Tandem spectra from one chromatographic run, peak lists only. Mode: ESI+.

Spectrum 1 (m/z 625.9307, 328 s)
m/z       Height
===================
89.0549   35
188.1026  21
413.9713  20
477.9934  25
540.0105  25
541.0114  49
545.4030  562
546.4044  189
547.4086  33
559.0250  22
622.0303  457
623.0309  999
624.0340  216
625.9272  44

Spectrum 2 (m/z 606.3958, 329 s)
m/z       Height
===================
89.0589   12
133.0832  37
166.0873  13
177.1091  22
188.1010  13
365.1339  13
524.4213  11
595.3970  14
603.3160  59
603.4440  943
603.9124  20
604.3229  30
604.4470  444
606.3962  999

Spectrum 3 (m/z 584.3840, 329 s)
m/z       Height
===================
89.0552   29
133.0837  31
144.0785  8
161.1131  12
166.0890  9
177.1098  19
461.2632  10
501.3763  63
502.3797  18
573.3948  25
581.4384  12
581.9102  29
582.4032  25
584.3822  999

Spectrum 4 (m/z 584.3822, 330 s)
m/z       Height
===================
89.0549   11
133.0857  12
177.1105  12
188.1024  15
210.1146  10
232.1291  10
254.1401  10
461.7724  9
501.3777  33
502.3827  15
573.8953  21
581.8993  36
582.4061  38
584.3818  999

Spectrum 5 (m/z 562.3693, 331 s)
m/z       Height
===================
97.0980   21
207.0986  47
207.1350  146
208.1378  30
227.1269  23
251.1266  39
267.1563  45
283.2640  29
298.1385  89
483.3666  44
559.4183  180
559.8976  23
560.4203  103
562.3691  999

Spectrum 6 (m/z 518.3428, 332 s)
m/z       Height
===================
89.0554   23
166.0867  19
171.1063  19
309.2813  22
363.1746  36
404.2293  17
419.2274  19
448.2981  22
481.2480  31
487.3475  20
507.8605  24
515.3777  72
516.3792  72
518.3424  999

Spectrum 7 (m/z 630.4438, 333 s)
m/z       Height
===================
81.0262   348
99.0771   333
117.0872  849
157.1029  363
175.1328  336
186.1228  999
215.1447  684
233.1722  455
244.1634  363
273.1870  353
302.2087  404
389.2500  336
425.3778  488
563.3766  336

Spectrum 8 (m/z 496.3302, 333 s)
m/z       Height
===================
89.0551   44
133.0846  31
166.0837  15
188.0999  20
277.2165  23
373.2171  18
379.2766  20
380.2718  15
441.2149  20
493.3457  17
494.3265  16
494.3610  27
494.3919  17
496.3308  999

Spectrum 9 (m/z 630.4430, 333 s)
m/z       Height
===================
81.0264   272
117.0871  495
157.0979  187
175.1360  369
186.1231  999
206.1425  182
215.1442  625
233.1723  251
244.1612  327
273.1894  305
389.2572  256
447.2938  327
505.3351  360
563.3732  298

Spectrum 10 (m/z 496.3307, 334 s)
m/z       Height
===================
131.0665  56
163.1495  72
183.1849  56
295.2234  102
303.2347  55
381.2738  191
382.2816  110
395.2755  55
439.3185  75
459.3728  79
493.3261  53
494.3436  116
494.5624  70
496.3353  999

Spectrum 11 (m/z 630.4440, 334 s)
m/z       Height
===================
81.0258   295
115.0710  507
117.0902  392
157.1006  386
175.1332  285
186.1230  999
215.1413  556
244.1616  580
273.1866  431
302.2069  276
447.2979  307
505.3326  349
621.4172  395
627.4337  383

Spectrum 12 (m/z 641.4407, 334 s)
m/z       Height
===================
87.0389   26
117.0824  49
165.1248  25
175.1281  26
233.0760  25
325.2027  61
337.1079  44
345.2032  25
391.3122  25
622.5892  26
638.3997  35
638.4471  42
639.4437  90
641.4382  999

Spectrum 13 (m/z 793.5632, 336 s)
m/z       Height
===================
133.0856  8
184.0708  9
337.1050  15
366.1436  6
445.3523  5
449.3306  6
789.5707  24
790.5050  10
790.5743  22
791.0084  6
791.5762  24
793.5643  999

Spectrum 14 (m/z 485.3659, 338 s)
m/z       Height
===================
171.0114  76
175.1149  80
199.1362  83
234.1195  66
286.0607  66
334.2961  76
437.3393  73
461.7982  90
469.3602  85
482.3521  130
482.3966  102
483.3446  324
483.3789  154
485.3700  999

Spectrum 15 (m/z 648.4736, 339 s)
m/z       Height
===================
87.0405   103
101.0937  135
108.0829  320
115.0725  141
117.0879  821
137.1033  327
157.1198  124
175.1321  586
204.1518  274
233.1740  430
278.9886  205
337.1066  999
338.1092  316
483.3525  144

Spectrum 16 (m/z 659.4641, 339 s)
m/z       Height
===================
117.0882  489
175.1300  473
186.1231  999
215.1449  661
227.1239  326
244.1624  347
273.1876  446
401.2176  344
447.2960  380
563.3810  351
656.0834  331
656.4105  997
656.7419  392
657.4819  834

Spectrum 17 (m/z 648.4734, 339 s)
m/z       Height
===================
87.0389   130
101.0926  121
108.0831  316
115.0737  248
117.0871  719
137.1030  273
166.1245  166
175.1311  684
204.1537  337
233.1743  359
262.1946  201
291.2141  171
337.1040  999
338.1061  261

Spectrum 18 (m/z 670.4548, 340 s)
m/z       Height
===================
175.1360  32
198.1181  18
215.1390  17
276.1599  17
365.1393  34
666.7885  21
667.3776  19
667.4609  97
667.4995  73
667.5848  17
667.7844  94
668.1189  42
668.4533  34
670.4556  999

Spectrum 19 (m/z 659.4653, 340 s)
m/z       Height
===================
81.0255   191
117.0878  567
157.1008  204
175.1336  313
186.1230  999
215.1443  711
233.1754  370
244.1642  405
273.1868  545
389.2560  203
401.2198  227
656.0797  200
656.4242  243
657.4890  413

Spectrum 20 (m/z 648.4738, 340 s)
m/z       Height
===================
99.0780   173
108.0828  433
115.0719  230
117.0877  564
137.1042  422
157.1211  283
166.1236  274
175.1308  998
176.1349  186
195.1441  177
204.1529  472
233.1734  581
337.1041  999
645.4611  211

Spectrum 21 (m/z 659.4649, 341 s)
m/z       Height
===================
81.0253   285
117.0868  661
157.1039  267
175.1339  254
186.1217  999
215.1442  620
233.1727  237
244.1645  344
273.1898  234
389.2548  369
447.2894  310
505.3308  321
657.4697  468
659.4724  287

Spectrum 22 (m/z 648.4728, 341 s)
m/z       Height
===================
99.0769   166
108.0835  447
115.0724  282
117.0882  756
137.1040  433
157.1214  145
166.1264  245
175.1307  449
204.1537  240
233.1728  397
262.1960  156
337.1030  999
338.1073  154
645.4818  201

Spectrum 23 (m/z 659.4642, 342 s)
m/z       Height
===================
115.0719  679
117.0874  628
156.0924  271
175.1332  294
185.1144  500
186.1238  552
215.1448  500
233.1678  279
244.1645  351
273.1897  254
389.2490  456
447.2951  301
657.4852  999
659.4724  420

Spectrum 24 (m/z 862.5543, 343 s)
m/z       Height
===================
89.0574   27
166.0889  25
210.1115  25
221.1342  20
228.2083  20
337.1033  33
858.6083  42
859.5262  43
859.6008  47
860.0809  129
860.5837  146
860.6703  24
860.7236  24
862.5533  999

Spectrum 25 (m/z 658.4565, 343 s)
m/z       Height
===================
115.0716  890
117.0895  457
157.1018  379
185.1176  795
186.1227  999
214.1363  319
215.1416  534
233.1771  520
243.1573  411
244.1642  474
387.2289  416
447.2887  368
655.4355  741
655.9289  391

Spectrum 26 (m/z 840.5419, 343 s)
m/z       Height
===================
103.0708  13
117.0891  15
133.0919  11
289.1635  19
499.3812  11
539.2888  11
808.0410  12
836.5843  71
837.5159  38
837.5961  55
838.0633  75
838.5684  171
838.7083  20
840.5425  999

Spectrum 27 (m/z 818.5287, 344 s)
m/z       Height
===================
175.1323  24
199.1190  16
283.2606  14
342.3487  20
505.3476  59
814.5726  16
815.4760  15
815.5063  19
815.5543  17
816.0496  103
816.4772  15
816.5482  135
816.6592  17
818.5286  999

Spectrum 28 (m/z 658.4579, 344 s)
m/z       Height
===================
115.0699  302
117.0886  203
175.1267  167
185.1143  450
186.1227  212
214.1347  396
233.1749  167
247.8280  189
272.1777  177
273.1934  170
655.4299  999
655.9341  752
656.4359  415
658.4553  243

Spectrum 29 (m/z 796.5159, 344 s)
m/z       Height
===================
133.0849  23
166.0882  16
177.1110  16
232.1289  15
337.1036  20
365.1331  20
459.3272  25
786.0284  15
792.5495  36
793.4918  23
793.5577  26
794.0335  100
794.5414  118
796.5159  999

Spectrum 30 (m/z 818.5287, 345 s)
m/z       Height
===================
166.1262  21
177.1149  29
185.0743  16
283.2585  16
505.3468  25
507.3859  16
774.5081  23
815.5156  58
815.5835  44
815.6469  22
815.9892  21
816.0511  89
816.5617  78
818.5285  999

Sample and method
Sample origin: Homo sapiens
Instrument: maXis
Study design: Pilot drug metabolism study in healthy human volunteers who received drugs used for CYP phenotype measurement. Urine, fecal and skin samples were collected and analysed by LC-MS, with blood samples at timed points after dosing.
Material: skin
Clinical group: healthy
Dataset: DrugMetabolism
Tags: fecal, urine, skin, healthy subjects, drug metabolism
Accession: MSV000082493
